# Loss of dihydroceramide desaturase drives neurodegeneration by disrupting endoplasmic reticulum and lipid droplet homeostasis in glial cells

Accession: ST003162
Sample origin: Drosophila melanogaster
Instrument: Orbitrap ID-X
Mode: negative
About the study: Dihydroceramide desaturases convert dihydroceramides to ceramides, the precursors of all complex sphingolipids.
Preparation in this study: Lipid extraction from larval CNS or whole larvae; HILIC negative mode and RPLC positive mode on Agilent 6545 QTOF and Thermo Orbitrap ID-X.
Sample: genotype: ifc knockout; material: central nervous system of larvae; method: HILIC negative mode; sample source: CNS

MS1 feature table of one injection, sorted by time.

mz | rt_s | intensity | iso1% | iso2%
190.073 | 22 | 2.0e3 | - | -
103.015 | 22 | 1.9e3 | - | -
119.035 | 22 | 1.8e3 | - | -
143.108 | 24 | 4.9e3 | - | -
102.056 | 24 | 4.5e3 | - | -
127.051 | 24 | 3.2e3 | - | -
94.030 | 24 | 3.1e3 | - | -
162.031 | 24 | 3.0e3 | - | -
92.033 | 24 | 2.1e3 | - | -
146.025 | 24 | 2.1e3 | - | -
197.958 | 24 | 1.8e3 | - | -
113.024 | 24 | 1.8e3 | - | -
169.098 | 26 | 8.9e3 | - | -
99.019 | 26 | 8.8e3 | 14 | -
198.954 | 26 | 6.6e3 | - | -
170.997 | 26 | 6.5e3 | - | -
133.041 | 26 | 5.7e3 | - | -
120.057 | 26 | 5.1e3 | - | -
115.040 | 26 | 3.3e3 | - | -
108.045 | 26 | 1.8e3 | - | -
157.052 | 28 | 1.3e4 | - | -
112.004 | 28 | 5.2e3 | - | -
136.051 | 28 | 5.2e3 | - | -
173.495 | 28 | 5.0e3 | - | -
137.035 | 28 | 4.6e3 | - | -
139.938 | 28 | 3.6e3 | - | -
129.092 | 28 | 2.9e3 | - | -
143.071 | 28 | 2.4e3 | - | -
160.051 | 28 | 2.2e3 | - | -
145.052 | 28 | 2.2e3 | - | -
82.041 | 28 | 2.2e3 | - | -
117.030 | 28 | 2.1e3 | - | -
74.025 | 30 | 2.4e4 | - | -
154.947 | 30 | 8.5e3 | - | -
122.036 | 30 | 3.1e3 | - | -
147.030 | 30 | 3.1e3 | - | -
146.966 | 30 | 2.6e3 | - | -
157.087 | 30 | 2.5e3 | - | -
100.040 | 30 | 2.5e3 | - | -
94.005 | 30 | 2.3e3 | - | -
